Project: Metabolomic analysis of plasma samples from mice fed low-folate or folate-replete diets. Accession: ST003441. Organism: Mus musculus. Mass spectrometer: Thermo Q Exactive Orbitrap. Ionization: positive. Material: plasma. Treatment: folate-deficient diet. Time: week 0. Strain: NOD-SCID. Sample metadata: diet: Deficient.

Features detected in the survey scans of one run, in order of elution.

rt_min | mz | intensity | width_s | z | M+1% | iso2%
17.95 | 590.855 | 2.6e5 | 13 | - | - | -
17.95 | 420.318 | 2.1e5 | 499 | - | - | -
17.95 | 573.307 | 1.4e5 | 6 | - | - | -
17.97 | 694.845 | 4.0e5 | 18 | - | - | -
17.97 | 571.849 | 3.0e5 | 18 | - | - | -
17.97 | 234.821 | 3.0e5 | 8 | - | - | -
17.97 | 751.772 | 2.9e5 | 16 | - | - | -
17.97 | 766.742 | 2.4e5 | 8 | - | - | -
17.97 | 500.329 | 2.1e5 | 15 | - | - | -
17.99 | 128.963 | 6.2e5 | 17 | - | - | -
17.99 | 771.781 | 5.5e5 | 15 | - | - | -
17.99 | 214.149 | 4.1e5 | 20 | - | - | -
18.01 | 128.993 | 6.9e5 | 7 | - | - | -
18.01 | 256.059 | 3.3e5 | 29 | - | - | -
18.03 | 166.975 | 1.1e6 | 29 | - | - | -
18.03 | 202.921 | 1.8e5 | 22 | - | - | -
18.05 | 192.167 | 2.5e5 | 386 | - | - | -
18.05 | 121.966 | 2.1e5 | 278 | - | - | -
18.05 | 234.825 | 1.7e5 | 6 | - | - | -
18.05 | 921.708 | 1.6e5 | 8 | - | - | -
18.07 | 136.022 | 2.2e5 | 124 | - | - | -
18.07 | 186.944 | 1.7e5 | 9 | - | - | -
18.09 | 123.964 | 1.6e5 | 123 | - | - | -
18.09 | 835.755 | 1.5e5 | 6 | - | - | -
18.09 | 362.023 | 1.2e5 | 16 | - | - | -
18.11 | 250.177 | 1.3e5 | 9 | - | - | -
18.11 | 208.191 | 1.1e5 | 53 | - | - | -
18.12 | 170.096 | 3.5e5 | 382 | - | - | -
18.12 | 140.972 | 1.5e5 | 24 | - | - | -
18.12 | 165.113 | 1.3e5 | 116 | - | - | -
18.14 | 290.269 | 1.5e5 | 116 | - | - | -
18.16 | 364.900 | 6.4e5 | 13 | - | - | -
18.16 | 152.128 | 3.1e5 | 506 | - | - | -
18.16 | 84.911 | 2.7e5 | 12 | - | - | -
18.16 | 166.097 | 1.5e5 | 114 | - | - | -
18.16 | 103.955 | 1.4e5 | 123 | - | - | -
18.16 | 163.133 | 1.0e5 | 113 | - | - | -
18.18 | 324.908 | 1.1e6 | 12 | - | - | -
18.18 | 430.872 | 4.7e5 | 13 | - | - | -
18.18 | 152.972 | 3.6e5 | 15 | - | - | -
18.18 | 536.837 | 2.7e5 | 13 | - | - | -
18.18 | 408.890 | 1.5e5 | 8 | - | - | -
18.18 | 576.828 | 1.5e5 | 9 | - | - | -
18.18 | 146.165 | 1.1e5 | 115 | - | - | -
18.18 | 86.909 | 9.5e4 | 7 | - | - | -
18.18 | 514.855 | 8.8e4 | 5 | - | - | -
18.20 | 192.965 | 5.9e5 | 12 | - | - | -
18.20 | 228.007 | 4.8e5 | 13 | - | - | -
18.20 | 470.864 | 3.1e5 | 13 | - | - | -
18.20 | 111.979 | 1.5e5 | 13 | - | - | -
18.20 | 642.800 | 1.3e5 | 9 | - | - | -
18.20 | 257.935 | 1.2e5 | 13 | - | - | -
18.20 | 182.949 | 1.2e5 | 13 | - | - | -
18.20 | 454.891 | 9.8e4 | 7 | - | - | -
18.20 | 748.765 | 9.3e4 | 5 | - | - | -
18.22 | 218.944 | 2.1e5 | 12 | - | - | -
18.22 | 418.856 | 9.2e4 | 10 | - | - | -
18.24 | 568.784 | 2.1e5 | 10 | - | - | -
18.24 | 252.890 | 1.2e5 | 10 | - | - | -
18.24 | 608.777 | 1.0e5 | 6 | - | - | -
18.24 | 674.746 | 9.1e4 | 8 | - | - | -
18.26 | 356.855 | 6.3e5 | 14 | - | - | -
18.26 | 462.820 | 2.9e5 | 13 | - | - | -
18.26 | 242.963 | 2.7e5 | 11 | - | - | -
18.26 | 348.926 | 1.7e5 | 10 | - | - | -
18.26 | 308.934 | 1.5e5 | 8 | - | - | -
18.26 | 334.874 | 1.3e5 | 12 | - | - | -
18.26 | 414.898 | 1.1e5 | 8 | - | - | -
18.28 | 184.920 | 7.7e5 | 17 | - | - | -
18.28 | 396.848 | 4.3e5 | 13 | - | - | -
18.28 | 502.813 | 2.1e5 | 12 | - | - | -
18.28 | 268.902 | 1.4e5 | 14 | - | - | -
18.28 | 440.838 | 9.7e4 | 8 | - | - | -
18.30 | 584.758 | 1.4e5 | 8 | - | - | -
18.30 | 145.986 | 9.0e4 | 114 | - | - | -
18.32 | 412.822 | 3.8e5 | 14 | - | - | -
18.32 | 518.787 | 1.3e5 | 13 | - | - | -
18.32 | 97.006 | 1.2e5 | 14 | - | - | -
18.32 | 600.732 | 1.1e5 | 12 | - | - | -
18.34 | 266.865 | 9.6e5 | 14 | - | - | -
18.34 | 306.858 | 8.4e5 | 33 | - | - | -
18.34 | 494.768 | 1.8e5 | 31 | - | - | -
18.34 | 268.864 | 1.5e5 | 13 | - | - | -
18.36 | 372.829 | 4.3e5 | 34 | - | - | -
18.36 | 478.794 | 2.2e5 | 17 | - | - | -
18.36 | 308.856 | 1.7e5 | 25 | - | - | -
18.36 | 292.882 | 1.2e5 | 17 | - | - | -
18.36 | 534.761 | 9.9e4 | 29 | - | - | -
18.36 | 374.827 | 9.4e4 | 30 | - | - | -
18.38 | 200.894 | 6.6e5 | 14 | - | - | -
18.38 | 224.912 | 3.0e5 | 18 | - | - | -
18.38 | 428.796 | 2.3e5 | 28 | - | - | -
18.38 | 80.954 | 1.6e5 | 14 | - | - | -
18.38 | 130.952 | 1.6e5 | 14 | - | - | -
18.38 | 127.953 | 1.5e5 | 17 | - | - | -
18.38 | 366.821 | 1.1e5 | 16 | - | - | -
18.38 | 164.898 | 8.9e4 | 12 | - | - | -
18.40 | 282.839 | 1.0e6 | 17 | - | - | -
18.40 | 338.805 | 4.0e5 | 18 | - | - | -
18.40 | 216.868 | 4.0e5 | 14 | - | - | -
18.40 | 284.837 | 2.4e5 | 16 | - | - | -
18.40 | 510.742 | 1.8e5 | 25 | - | - | -
18.40 | 173.057 | 1.3e5 | 16 | - | - | -
18.40 | 526.716 | 1.3e5 | 20 | - | - | -
18.40 | 382.795 | 1.1e5 | 14 | - | - | -
18.40 | 277.095 | 1.0e5 | 27 | - | - | -
18.40 | 550.734 | 9.5e4 | 23 | - | - | -
18.40 | 248.170 | 8.8e4 | 110 | - | - | -
18.40 | 284.876 | 8.8e4 | 17 | - | - | -
18.42 | 322.832 | 6.9e5 | 22 | - | - | -
18.42 | 298.813 | 6.7e5 | 16 | - | - | -
18.42 | 96.928 | 5.9e5 | 14 | - | - | -
18.42 | 388.803 | 3.9e5 | 27 | - | - | -
18.42 | 444.770 | 1.9e5 | 24 | - | - | -
18.42 | 218.103 | 1.8e5 | 37 | - | - | -
18.42 | 229.120 | 1.7e5 | 17 | - | - | -
18.42 | 240.886 | 1.5e5 | 13 | - | - | -
18.42 | 180.871 | 1.4e5 | 12 | - | - | -
18.42 | 340.804 | 1.4e5 | 17 | - | - | -
18.42 | 460.744 | 1.2e5 | 19 | - | - | -
18.42 | 288.007 | 1.1e5 | 24 | - | - | -
18.42 | 202.892 | 1.1e5 | 14 | - | - | -
18.42 | 141.110 | 1.0e5 | 18 | - | - | -
18.44 | 198.923 | 6.4e5 | 23 | - | - | -
18.44 | 404.777 | 3.0e5 | 20 | - | - | -
18.44 | 245.979 | 2.7e5 | 20 | - | - | -
18.44 | 143.927 | 2.2e5 | 12 | - | - | -
18.44 | 354.779 | 1.9e5 | 14 | - | - | -
18.44 | 300.811 | 1.8e5 | 13 | - | - | -
18.44 | 324.830 | 1.6e5 | 20 | - | - | -
18.44 | 138.919 | 1.3e5 | 34 | - | - | -
18.44 | 232.842 | 1.2e5 | 12 | - | - | -
18.44 | 260.857 | 1.1e5 | 14 | - | - | -
18.44 | 390.801 | 1.1e5 | 22 | - | - | -
18.44 | 160.967 | 9.6e4 | 44 | - | - | -
18.44 | 200.921 | 9.3e4 | 19 | - | - | -
18.46 | 314.787 | 2.3e5 | 11 | - | - | -
18.46 | 420.751 | 1.5e5 | 14 | - | - | -
18.46 | 406.775 | 9.1e4 | 16 | - | - | -
18.56 | 210.089 | 1.3e5 | 33 | - | - | -
18.56 | 616.705 | 1.1e5 | 27 | - | - | -
18.56 | 232.040 | 1.0e5 | 29 | - | - | -
18.60 | 332.162 | 9.4e4 | 40 | - | - | -
18.64 | 429.239 | 1.0e5 | 44 | - | - | -
18.68 | 421.173 | 3.1e5 | 58 | 1 | 23 | -
18.76 | 250.891 | 4.8e5 | 30 | - | - | -
18.81 | 324.908 | 9.5e4 | 26 | - | - | -
18.87 | 128.071 | 9.5e4 | 110 | - | - | -
18.89 | 212.012 | 1.1e5 | 6 | - | - | -
18.93 | 209.069 | 9.6e4 | 79 | - | - | -
18.93 | 212.081 | 9.2e4 | 16 | - | - | -
18.97 | 234.918 | 4.0e5 | 64 | - | - | -
18.99 | 212.013 | 1.2e5 | 11 | - | - | -
19.05 | 218.896 | 1.1e5 | 41 | - | - | -
19.05 | 673.229 | 9.0e4 | 95 | - | - | -
19.09 | 199.180 | 1.0e5 | 117 | - | - | -
19.13 | 226.936 | 8.8e4 | 69 | - | - | -
19.17 | 212.015 | 1.2e5 | 15 | - | - | -
19.23 | 175.119 | 5.1e5 | 83 | - | - | -
19.25 | 212.081 | 1.1e5 | 17 | - | - | -
19.29 | 235.913 | 2.3e5 | 98 | - | - | -
19.29 | 164.930 | 1.0e5 | 66 | - | - | -
19.29 | 175.090 | 9.0e4 | 109 | - | - | -
19.37 | 239.139 | 4.7e5 | 80 | - | - | -
19.37 | 168.138 | 2.0e5 | 102 | - | - | -
19.37 | 202.922 | 1.8e5 | 63 | - | - | -
19.39 | 166.975 | 9.8e4 | 58 | - | - | -
19.41 | 193.134 | 1.3e5 | 96 | - | - | -
19.41 | 268.893 | 9.3e4 | 67 | - | - | -
19.43 | 212.033 | 1.6e5 | 69 | - | - | -
19.43 | 186.124 | 1.4e5 | 117 | - | - | -
19.45 | 365.206 | 1.6e5 | 85 | - | - | -
19.51 | 186.944 | 1.7e5 | 64 | - | - | -
19.51 | 241.154 | 1.4e5 | 91 | - | - | -
19.51 | 162.929 | 1.1e5 | 63 | - | - | -
19.53 | 212.012 | 1.5e5 | 23 | - | - | -
19.53 | 86.060 | 1.1e5 | 85 | - | - | -
19.53 | 205.086 | 1.1e5 | 91 | - | - | -
19.55 | 152.047 | 2.9e5 | 98 | - | - | -
19.60 | 212.081 | 1.2e5 | 16 | - | - | -
19.62 | 95.060 | 9.6e5 | 121 | - | - | -
19.64 | 126.103 | 2.6e5 | 125 | - | - | -
19.64 | 279.159 | 2.0e5 | 126 | - | - | -
19.64 | 212.176 | 1.5e5 | 47 | - | - | -
19.66 | 88.076 | 6.6e5 | 122 | - | - | -
19.66 | 97.991 | 1.3e5 | 78 | - | - | -
19.66 | 111.055 | 1.3e5 | 94 | - | - | -
19.66 | 116.071 | 1.0e5 | 91 | - | - | -
19.68 | 383.217 | 2.9e5 | 90 | - | - | -
19.68 | 90.091 | 2.9e5 | 279 | - | - | -
19.70 | 109.101 | 1.4e5 | 91 | - | - | -
19.72 | 235.080 | 4.9e5 | 62 | - | - | -
19.72 | 236.073 | 3.0e5 | 61 | - | - | -
19.72 | 155.107 | 2.5e5 | 97 | - | - | -
19.72 | 274.932 | 1.0e5 | 26 | - | - | -
19.74 | 374.903 | 2.9e5 | 50 | - | - | -
19.74 | 329.005 | 2.1e5 | 121 | - | - | -
19.74 | 172.116 | 1.5e5 | 90 | - | - | -
19.76 | 212.103 | 2.6e5 | 85 | - | - | -
19.76 | 165.088 | 9.2e4 | 77 | - | - | -
19.78 | 168.069 | 3.8e5 | 83 | - | - | -
19.78 | 352.921 | 1.1e5 | 41 | - | - | -
19.78 | 311.944 | 9.7e4 | 39 | - | - | -
19.82 | 154.044 | 1.1e5 | 98 | - | - | -
19.82 | 313.175 | 1.1e5 | 81 | - | - | -
19.84 | 194.085 | 3.6e5 | 79 | - | - | -
19.84 | 214.099 | 3.6e5 | 77 | - | - | -
19.84 | 400.243 | 1.5e5 | 80 | - | - | -
19.84 | 438.841 | 1.1e5 | 56 | - | - | -
19.86 | 123.040 | 2.2e5 | 80 | - | - | -
19.88 | 212.084 | 3.6e5 | 78 | - | - | -
19.88 | 276.195 | 3.3e5 | 96 | - | - | -
19.88 | 213.094 | 2.2e5 | 89 | - | - | -
19.88 | 297.960 | 1.1e5 | 52 | - | - | -
19.90 | 193.095 | 1.6e5 | 39 | - | - | -
19.90 | 212.014 | 1.4e5 | 22 | - | - | -
19.90 | 212.109 | 1.4e5 | 78 | - | - | -
19.90 | 257.149 | 1.2e5 | 84 | - | - | -
19.90 | 261.121 | 9.4e4 | 56 | - | - | -
19.92 | 212.106 | 3.5e5 | 84 | - | - | -
19.92 | 212.087 | 3.0e5 | 73 | - | - | -
19.92 | 233.915 | 2.4e5 | 91 | - | - | -
19.92 | 274.944 | 1.5e5 | 49 | - | - | -
19.92 | 198.001 | 1.5e5 | 53 | - | - | -
19.92 | 452.880 | 1.2e5 | 23 | - | - | -
19.94 | 172.133 | 7.4e5 | 111 | - | - | -
19.94 | 215.094 | 1.7e5 | 70 | - | - | -
19.94 | 351.937 | 1.7e5 | 40 | - | - | -
19.94 | 123.055 | 1.4e5 | 117 | - | - | -
19.94 | 233.967 | 1.3e5 | 43 | - | - | -
19.94 | 74.096 | 9.8e4 | 114 | - | - | -
19.94 | 149.060 | 9.0e4 | 114 | - | - | -
19.96 | 194.118 | 2.1e5 | 105 | - | - | -
19.96 | 375.937 | 1.1e5 | 40 | - | - | -
19.98 | 120.024 | 9.8e4 | 68 | - | - | -
27.20 | 1096.648 | 1.0e5 | 1 | - | - | -
27.23 | 1089.411 | 9.5e4 | 4 | - | - | -
27.23 | 1091.278 | 8.9e4 | 2 | - | - | -
27.37 | 1089.781 | 9.7e4 | 4 | - | - | -
27.47 | 1078.802 | 9.0e4 | 3 | - | - | -
27.47 | 1090.036 | 1.2e5 | 2 | - | - | -
27.48 | 1089.406 | 2.0e5 | 4 | - | - | -
27.48 | 1089.783 | 1.5e5 | 7 | - | - | -
27.48 | 1091.405 | 2.3e5 | 1 | - | - | -
27.48 | 1091.659 | 1.7e5 | 8 | - | - | -
27.48 | 1091.283 | 1.0e5 | 2 | - | - | -
27.49 | 1046.296 | 9.9e4 | 2 | - | - | -
27.50 | 1089.284 | 1.4e5 | 6 | - | - | -
27.50 | 1041.517 | 9.1e4 | 2 | 2 | 80 | -
27.51 | 1089.658 | 2.1e5 | 3 | - | - | -
27.52 | 1091.909 | 1.6e5 | 3 | 1 | 45 | -
27.53 | 1089.152 | 1.4e5 | 1 | - | - | -
27.53 | 1089.530 | 2.3e5 | 3 | - | - | -
27.53 | 1073.979 | 1.1e5 | 2 | - | - | -
27.53 | 1059.173 | 9.9e4 | 1 | - | - | -
27.53 | 1061.845 | 9.0e4 | 2 | - | - | -
27.53 | 1089.906 | 1.9e5 | 2 | - | - | -
27.53 | 1061.769 | 1.3e5 | 3 | - | - | -
27.53 | 1093.915 | 1.0e5 | 2 | - | - | -
27.54 | 1049.127 | 1.2e5 | 4 | - | - | -
27.54 | 1065.346 | 8.9e4 | 2 | - | - | -
27.54 | 1080.999 | 1.1e5 | 2 | - | - | -
27.55 | 1091.786 | 2.0e5 | 3 | - | - | -
27.55 | 1092.407 | 1.5e5 | 2 | - | - | -
27.55 | 1044.015 | 1.1e5 | 2 | - | - | -
27.55 | 1061.986 | 9.4e4 | 9 | - | - | -
27.55 | 1047.825 | 9.0e4 | 2 | - | - | -
27.55 | 1091.535 | 1.7e5 | 8 | - | - | -
27.55 | 1031.394 | 1.4e5 | 2 | - | - | -
27.55 | 1089.161 | 1.3e5 | 2 | - | - | -
27.55 | 1092.157 | 1.3e5 | 5 | - | - | -
27.55 | 1077.090 | 1.0e5 | 3 | - | - | -
27.56 | 1042.285 | 1.4e5 | 2 | - | - | -
27.56 | 1049.612 | 1.1e5 | 3 | - | - | -
27.56 | 1075.732 | 1.0e5 | 3 | - | - | -
27.56 | 1089.029 | 1.9e5 | 1 | - | - | -
27.56 | 1066.645 | 1.1e5 | 3 | - | - | -
27.56 | 1048.960 | 9.5e4 | 2 | - | - | -
27.57 | 1061.917 | 1.1e5 | 5 | - | - | -
27.57 | 1071.497 | 9.1e4 | 3 | - | - | -
27.57 | 1073.746 | 1.3e5 | 2 | - | - | -
27.57 | 1040.338 | 1.1e5 | 2 | - | - | -
27.57 | 1065.727 | 9.7e4 | 3 | - | - | -
27.57 | 1077.695 | 9.5e4 | 3 | - | - | -
27.57 | 1083.746 | 8.9e4 | 2 | - | - | -
27.58 | 1042.020 | 1.6e5 | 2 | - | - | -
27.58 | 1033.496 | 1.5e5 | 2 | - | - | -
27.58 | 1073.123 | 1.1e5 | 2 | - | - | -
27.58 | 1093.569 | 9.6e4 | 3 | - | - | -
27.59 | 1067.140 | 1.0e5 | 3 | - | - | -
27.59 | 1042.080 | 1.2e5 | 3 | - | - | -
27.59 | 1072.068 | 1.2e5 | 2 | - | - | -
27.59 | 1097.651 | 1.1e5 | 2 | - | - | -
27.59 | 1030.363 | 9.1e4 | 2 | - | - | -
27.60 | 1095.874 | 1.1e5 | 3 | - | - | -
27.60 | 1063.359 | 9.3e4 | 2 | - | - | -
27.60 | 1047.288 | 1.1e5 | 2 | - | - | -
27.61 | 1092.164 | 9.1e4 | 5 | - | - | -
27.61 | 1092.033 | 1.4e5 | 7 | - | - | -
27.61 | 1049.483 | 9.6e4 | 2 | - | - | -
27.61 | 1073.553 | 9.5e4 | 2 | - | - | -
27.61 | 1041.333 | 9.5e4 | 3 | - | - | -
27.61 | 1041.878 | 1.1e5 | 2 | - | - | -
27.61 | 1046.018 | 1.0e5 | 3 | - | - | -
27.62 | 1042.013 | 1.7e5 | 1 | - | - | -
27.62 | 1035.050 | 1.0e5 | 6 | - | - | -
27.62 | 1078.275 | 9.8e4 | 2 | - | - | -
27.62 | 1081.864 | 8.9e4 | 2 | - | - | -
27.63 | 1078.506 | 1.2e5 | 1 | - | - | -
27.64 | 1045.012 | 1.1e5 | 2 | - | - | -
27.64 | 1089.658 | 2.2e5 | 4 | - | - | -
27.64 | 1089.279 | 1.1e5 | 2 | - | - | -
27.64 | 1022.867 | 1.1e5 | 3 | - | - | -
27.64 | 1030.988 | 9.8e4 | 3 | - | - | -
27.65 | 1073.876 | 9.3e4 | 2 | - | - | -
27.65 | 1091.534 | 1.1e5 | 3 | - | - | -
27.65 | 1086.758 | 1.0e5 | 2 | - | - | -
27.65 | 1073.204 | 1.0e5 | 5 | - | - | -
27.66 | 1079.085 | 9.2e4 | 2 | - | - | -
27.67 | 1032.298 | 8.8e4 | 2 | - | - | -
27.68 | 1041.942 | 1.0e5 | 6 | - | - | -
27.68 | 1062.352 | 9.3e4 | 2 | - | - | -
27.68 | 1077.554 | 9.7e4 | 1 | - | - | -
27.69 | 1081.309 | 8.9e4 | 2 | - | - | -
27.69 | 1073.277 | 9.5e4 | 2 | - | - | -
27.69 | 1095.019 | 9.0e4 | 2 | - | - | -
